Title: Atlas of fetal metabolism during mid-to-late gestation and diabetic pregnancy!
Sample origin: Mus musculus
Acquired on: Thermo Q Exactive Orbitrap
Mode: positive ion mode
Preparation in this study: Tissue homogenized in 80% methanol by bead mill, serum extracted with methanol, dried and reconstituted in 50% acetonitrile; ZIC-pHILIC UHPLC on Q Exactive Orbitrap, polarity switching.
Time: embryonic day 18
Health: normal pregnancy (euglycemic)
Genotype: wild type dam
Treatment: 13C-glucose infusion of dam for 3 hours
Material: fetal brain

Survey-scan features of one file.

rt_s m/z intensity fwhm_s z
1143 776.6089 1.5e4 51 -
1143 798.5909 1.4e4 51 -
1143 598.6794 1.2e4 55 -
1143 824.6351 1.2e4 44 -
1143 684.6914 1.1e4 34 -
1143 752.6465 1.0e4 31 -
1143 802.6251 1.0e4 24 -
1143 112.9311 1.0e4 86 -
1143 702.6691 1.0e4 34 -
1143 700.6649 9.6e3 38 -
1143 260.8978 9.3e3 72 -
1143 649.6885 9.3e3 41 -
1143 698.6340 9.3e3 48 -
1143 610.7017 9.2e3 45 -
1143 778.6081 9.1e3 48 -
1143 962.5467 8.9e3 45 -
1143 650.6873 7.5e3 41 -
1143 83.0607 7.0e3 31 -
1143 139.9774 6.9e3 34 -
1143 600.6776 6.5e3 17 -
1143 811.6127 6.5e3 17 -
1146 250.0635 1.2e4 68 -
1146 692.6790 1.1e4 44 -
1146 876.5663 1.1e4 41 -
1146 250.0392 1.0e4 65 -
1146 253.0509 1.0e4 68 -
1146 878.5640 9.2e3 48 -
1146 619.6875 9.0e3 51 -
1146 750.6428 6.7e3 41 -
1146 591.7234 6.5e3 27 -
1153 668.6652 8.2e3 48 -
1153 600.7091 6.7e3 28 -
1164 99.0554 6.9e3 201 -
1167 212.1152 1.2e4 35 -
1167 198.0064 6.9e3 62 -
1167 599.7108 6.8e3 38 -
1167 392.2857 6.0e3 38 -
1167 156.9802 5.5e3 24 -
1167 116.1069 4.6e3 34 -
1170 568.7103 7.8e3 38 -
1174 212.0115 3.6e4 34 -
1174 336.8091 2.2e4 38 -
1174 536.6670 8.9e3 27 -
1174 124.0402 5.0e3 24 -
1177 212.1257 3.0e4 24 -
1177 372.7765 1.7e4 34 -
1177 418.7543 1.3e4 48 -
1177 387.9618 9.5e3 34 -
1177 292.8291 8.3e3 27 -
1177 456.7199 5.9e3 24 -
1177 228.8845 5.9e3 24 -
1177 200.1829 5.8e3 204 -
1177 256.8618 5.7e3 31 -
1181 234.8644 2.5e4 45 -
1181 454.7227 1.3e4 34 -
1181 374.7741 8.8e3 27 -
1181 201.1589 5.6e3 76 -
1181 83.0607 5.3e3 184 -
1181 334.7864 5.3e3 17 -
1181 538.6642 5.2e3 17 -
1184 254.8640 2.7e4 45 -
1184 250.8424 2.4e4 41 -
1184 290.8309 1.9e4 37 -
1184 332.7874 1.3e4 37 -
1184 520.6921 9.3e3 31 -
1184 402.7807 7.8e3 34 -
1184 139.9776 6.6e3 38 -
1184 658.6042 5.5e3 21 -
1184 184.1328 5.3e3 69 -
1184 147.1680 5.1e3 87 -
1184 128.0816 4.6e3 66 -
1188 356.8024 1.7e4 31 -
1188 320.8355 1.7e4 44 -
1188 216.9086 1.4e4 72 -
1188 438.7485 1.4e4 34 -
1188 212.8512 1.4e4 37 -
1188 236.8626 1.2e4 48 -
1188 376.8010 7.9e3 17 -
1188 252.8402 7.2e3 21 -
1188 440.7457 6.2e3 24 -
1191 152.9197 3.2e4 52 -
1191 238.8902 2.2e4 35 -
1191 174.8954 1.2e4 79 -
1191 332.8406 1.1e4 31 -
1191 250.8959 9.7e3 31 -
1191 358.8003 7.9e3 17 -
1191 212.9111 7.5e3 21 -
1191 201.1229 5.8e3 104 -
1194 194.8763 2.7e4 48 -
1194 274.8573 2.3e4 27 -
1194 316.8141 1.5e4 27 -
1194 244.8825 1.1e4 24 -
1194 422.7743 1.1e4 38 -
1194 316.8669 8.7e3 17 -
1194 154.9174 8.3e3 41 -
1194 276.8551 8.2e3 20 -
1194 428.8209 8.1e3 17 -
1194 410.8179 8.0e3 17 -
1194 371.9879 7.6e3 24 -
1194 360.8278 7.3e3 13 -
1194 504.7186 7.2e3 13 -
1194 516.8416 6.2e3 17 -
1194 235.9022 6.2e3 41 -
1194 294.8849 5.7e3 17 -
1194 346.8358 5.2e3 17 -
1194 218.0416 4.9e3 17 -
1194 161.9042 4.8e3 13 -
1198 218.8908 3.9e4 24 1
1198 142.0261 2.4e4 65 -
1198 366.8205 8.9e3 21 -
1198 212.9403 7.3e3 35 -
1198 282.8796 6.5e3 21 -
1201 209.0682 6.3e4 79 1
1201 266.8646 2.7e4 28 -
1201 234.8691 2.5e4 24 -
1201 258.8833 2.2e4 28 -
1201 272.0319 2.1e4 35 -
1201 300.8401 1.5e4 24 -
1201 211.9565 1.3e4 31 -
1201 196.8776 1.3e4 28 -
1201 234.9218 1.2e4 32 -
1201 328.8644 1.2e4 24 -
1201 394.8442 1.0e4 28 -
1201 200.9348 1.0e4 35 -
1201 235.9561 1.0e4 38 -
1201 228.0060 8.5e3 35 -
1201 124.0408 7.9e3 28 -
1201 350.8466 6.0e3 17 -
1201 296.8820 5.8e3 24 -
1201 182.9484 5.6e3 28 -
1201 187.1072 5.1e3 87 -
1201 208.1540 5.0e3 35 -
1205 136.9458 3.0e4 32 -
1205 156.9450 2.7e4 39 -
1205 178.9024 2.3e4 38 -
1205 146.9251 1.6e4 35 -
1205 222.9163 1.5e4 32 -
1205 219.9287 1.3e4 38 -
1205 244.9242 9.1e3 35 -
1205 278.9114 8.6e3 31 -
1205 266.9061 7.4e3 42 -
1205 290.9167 6.9e3 25 -
1205 356.0137 6.5e3 21 -
1205 461.1366 6.0e3 21 -
1205 214.9347 5.6e3 14 -
1208 184.9194 5.1e4 38 -
1208 202.9173 3.9e4 35 1
1208 242.9094 2.0e4 35 -
1208 158.9215 1.4e4 42 -
1208 180.9035 1.4e4 39 -
1208 250.8906 1.2e4 35 -
1208 312.8987 1.1e4 31 -
1208 356.8882 1.0e4 35 -
1208 308.8807 8.4e3 39 -
1208 500.8676 6.6e3 25 -
1208 118.0498 5.9e3 201 -
1208 152.9232 5.7e3 17 -
1208 300.8931 5.7e3 15 -
1208 312.0242 5.6e3 17 -
1208 322.9013 5.6e3 17 -
1208 118.1202 4.7e3 42 -
1208 384.2192 4.5e3 28 -
1208 280.9069 4.4e3 15 -
1208 84.0447 4.3e3 62 -
1208 94.0654 4.0e3 21 -
1212 212.1753 4.1e4 38 -
1212 218.8949 2.6e4 49 -
1212 284.8663 1.4e4 32 -
1212 289.9328 1.3e4 42 -
1212 378.8713 9.5e3 74 -
1212 434.8651 6.6e3 21 -
1212 392.2858 5.1e3 28 -
1212 299.3043 4.9e3 42 -
1212 200.2004 4.3e3 77 -
1216 312.8909 7.7e3 28 -
1216 390.8755 6.0e3 32 -
1219 447.3448 4.0e3 49 -
1223 292.9069 7.7e3 156 -
1223 175.1184 5.5e3 80 -
1223 150.0262 5.0e3 66 -
1223 438.8370 4.9e3 46 -
1223 111.1168 4.9e3 28 -
1223 198.0964 4.5e3 70 -
1223 256.9824 3.9e3 17 -
1226 168.9455 4.2e4 177 -
1226 274.9350 5.6e3 42 -
1226 112.0757 4.2e3 35 -
1229 212.1160 1.6e4 35 -
1229 234.9170 9.3e3 126 -
1229 296.9167 4.9e3 56 -
1229 263.9595 4.1e3 14 -
1233 288.1945 4.7e3 73 -
1236 156.9900 4.7e3 35 -
1240 140.9710 3.4e4 157 -
1240 228.9500 1.4e4 157 -
1240 257.9664 4.3e3 28 -
1243 226.9356 2.2e4 163 -
1243 206.9430 1.2e4 157 -
1243 484.8933 5.7e3 143 -
1243 116.1069 3.9e3 14 -
1243 211.1687 3.6e3 24 -
1247 321.9112 7.1e3 170 -
1247 164.1358 5.0e3 39 -
1247 232.1171 4.9e3 77 -
1247 118.0817 4.1e3 32 -
1250 298.9206 5.6e3 77 3
1250 281.9443 4.4e3 42 -
1254 212.0130 4.2e4 31 -
1254 180.0438 3.3e4 214 -
1254 218.9478 2.5e4 160 -
1254 296.9248 2.4e4 173 -
1254 362.8963 1.1e4 160 -
1254 184.9607 1.1e4 150 -
1254 180.9635 8.9e3 157 -
1254 162.0701 8.3e3 184 -
1254 384.9037 6.5e3 146 -
1254 144.0425 6.0e3 180 -
1254 121.9729 5.5e3 149 -
1254 299.9546 4.5e3 28 -
1257 195.9822 3.7e4 167 -
1257 164.9295 1.7e4 166 -
1257 198.9612 1.1e4 153 -
1257 124.0409 1.1e4 60 -
1257 187.9443 6.8e3 149 -
1257 224.9405 5.2e3 142 -
1257 384.2192 4.9e3 101 -
1257 222.9199 4.5e3 63 -
1257 232.1899 4.4e3 87 -
1257 400.8798 4.0e3 39 -
1261 212.1776 4.5e4 32 -
1261 178.9681 1.7e4 153 -
1261 245.0191 1.0e4 153 -
1261 325.9592 8.2e3 146 -
1261 281.9695 6.1e3 129 -
1261 342.1686 4.7e3 118 -
1261 277.9721 4.3e3 53 -
1264 212.1184 1.4e4 66 -
1264 250.9324 7.5e3 153 -
1264 134.0807 5.7e3 222 -
1264 208.1540 5.2e3 35 -
1264 375.9237 4.6e3 25 -
1264 220.9244 4.1e3 42 -
1264 280.9826 3.7e3 24 -
1268 142.0051 2.9e4 167 -
1268 212.0748 1.7e4 11 -
1268 340.9143 1.6e4 170 -
1268 106.9716 5.8e3 149 -
1268 161.0496 4.9e3 52 -
1271 145.0184 1.9e4 259 -
1271 360.9009 5.4e3 108 -
1275 250.9932 2.6e4 173 -
1275 264.9326 6.7e3 146 -
1275 422.8622 6.0e3 157 -
1275 201.9722 5.9e3 142 -
1275 155.0697 4.7e3 31 -
1278 308.0898 8.5e3 211 -
1278 278.9269 7.3e3 139 -
1278 200.9502 7.1e3 139 -
1278 192.1589 4.4e3 24 -
1282 198.0004 3.1e4 184 -
1282 212.0728 1.7e4 49 -
1282 175.1184 5.1e3 38 -
1282 150.0262 4.4e3 49 -
1282 341.9365 4.3e3 21 -
1285 199.9954 2.8e4 156 -
1285 163.0289 1.9e4 215 -
1285 359.9205 9.4e3 149 -
1285 222.9455 8.4e3 146 -
1285 242.9984 5.3e3 101 -
1285 280.9099 5.1e3 87 -
1285 335.9055 4.7e3 28 -
1289 212.0109 4.0e4 42 -
1289 219.9821 3.7e4 167 -
1289 212.0685 9.1e3 17 -
1289 406.8859 8.0e3 149 -
1289 306.9273 7.2e3 146 -
1289 259.9618 6.6e3 146 -
1289 258.9276 5.9e3 146 -
1289 179.0099 5.5e3 129 -
1289 260.9422 5.5e3 56 -
1292 212.1264 4.3e4 80 -
1292 274.9429 1.4e4 176 -
1292 162.0448 1.2e4 211 -
1292 102.0131 7.2e3 188 -
1292 155.9897 6.5e3 150 -
1292 354.0342 6.4e3 146 -
1292 221.0227 5.3e3 66 -
1296 233.9667 1.4e4 166 -
1296 180.0022 9.9e3 150 -
1296 262.9374 9.6e3 153 -
1296 142.0514 5.8e3 146 -
1296 152.0701 4.5e3 90 -
1299 215.9728 1.9e4 149 -
1299 217.9491 9.0e3 153 -
1299 218.9836 7.4e3 142 -
1299 274.9583 6.9e3 146 -
1299 217.0063 5.9e3 115 -
1299 183.1374 4.9e3 146 -
1299 284.2936 4.2e3 80 -
1299 94.0653 4.1e3 21 -
1302 273.9589 4.8e4 173 -
1302 251.9771 1.8e4 176 -
1302 203.0058 1.1e4 149 -
1302 223.9534 7.6e3 142 -
1302 239.9313 5.1e3 125 -
1306 197.0163 7.7e4 180 -
1306 212.1355 1.9e4 98 -
1306 212.0560 1.7e4 24 -
1306 197.0082 1.5e4 153 -
1306 196.9663 1.3e4 157 -
1306 300.9221 1.1e4 170 -
1306 175.9894 6.2e3 101 -
1306 304.9536 5.9e3 128 -
1306 198.0161 5.0e3 24 -
1306 155.9813 4.4e3 38 -
1306 358.8865 4.1e3 52 -
1309 212.0631 3.2e4 28 -
1309 142.9476 2.5e4 173 -
1309 120.0234 1.5e4 211 -
1309 212.0495 1.2e4 66 -
1309 203.9930 9.6e3 149 -
1309 403.9360 8.2e3 139 -
1309 216.0474 7.3e3 149 -
1309 294.0548 6.9e3 149 -
1313 260.9966 1.3e4 142 -
1313 337.9391 9.1e3 149 -
1313 328.9089 5.2e3 38 -
1313 205.1177 4.9e3 79 -
1316 173.0164 2.7e4 160 -
1316 223.0497 6.6e3 177 -
1316 282.9240 6.5e3 139 -
1316 214.9385 6.0e3 129 -
1316 161.0496 5.6e3 42 -
1316 137.0245 4.6e3 94 -
1316 151.0861 3.9e3 38 -
1320 212.1026 4.2e4 184 -
1320 271.0893 8.2e3 153 -
1320 169.0853 6.6e3 208 -
1320 139.0749 5.5e3 184 -
1320 253.9656 4.4e3 111 -
1320 545.9963 4.2e3 24 -
1323 119.0394 1.2e5 214 -
1323 95.0398 1.3e4 160 -
1323 124.0407 1.1e4 80 -
1323 143.0298 7.2e3 201 -
1323 100.0394 5.0e3 160 -
1323 191.0269 4.7e3 52 -
1323 276.0913 3.9e3 34 -
1327 156.0022 1.4e4 142 -
1327 206.1018 6.3e3 204 -
1327 116.0018 6.2e3 136 -
1327 154.0858 5.1e3 125 -
1327 207.0722 5.0e3 153 -
1327 342.1687 4.0e3 41 -
1330 247.9820 1.9e4 153 -
1330 269.0034 1.1e4 166 -
1330 118.0055 7.3e3 150 -
1330 178.0987 5.1e3 100 -
1330 288.1945 4.3e3 21 -
1330 138.0658 4.1e3 35 -
1334 225.1222 5.9e3 164 -
1334 110.0600 5.1e3 104 -
1337 212.1139 1.4e4 31 -
1337 139.0289 1.1e4 194 -
1337 257.9665 5.1e3 90 -
1337 304.9858 5.1e3 100 -
1337 332.0523 5.0e3 59 -
1341 174.0004 2.4e4 156 -
1341 168.0432 1.4e4 208 -
1341 125.0377 1.3e4 187 -
1341 174.0128 9.2e3 142 -
1341 219.9705 8.9e3 142 -
1341 81.0174 6.7e3 218 -
1341 100.0244 5.9e3 157 -
1341 201.1229 5.6e3 79 -
1341 263.9596 5.6e3 101 -
1341 256.9824 5.4e3 101 -
1341 141.0653 4.3e3 24 -
1341 133.0968 3.8e3 28 -
1344 124.0966 3.3e4 843 -
1344 212.0560 1.6e4 34 -
1344 199.9793 9.5e3 157 -
1344 254.0626 5.9e3 135 -
1344 125.0191 5.8e3 157 -
1344 101.0598 5.8e3 208 -
1344 419.9134 4.9e3 79 -
1344 375.9237 4.7e3 59 -
1344 164.0241 4.1e3 55 -
1348 121.0187 2.2e4 214 -
1348 165.0669 1.7e4 194 -
1348 215.1016 9.1e3 214 -
1348 159.1012 6.9e3 208 -
1348 159.0072 6.7e3 181 -
1348 127.0751 6.5e3 211 -
1348 225.0195 6.2e3 90 -
1351 139.0175 1.4e5 191 -
1351 212.0111 5.9e4 31 -
1351 97.9915 3.9e4 177 -
1351 212.1230 9.8e3 17 -
1351 198.0964 6.3e3 69 -
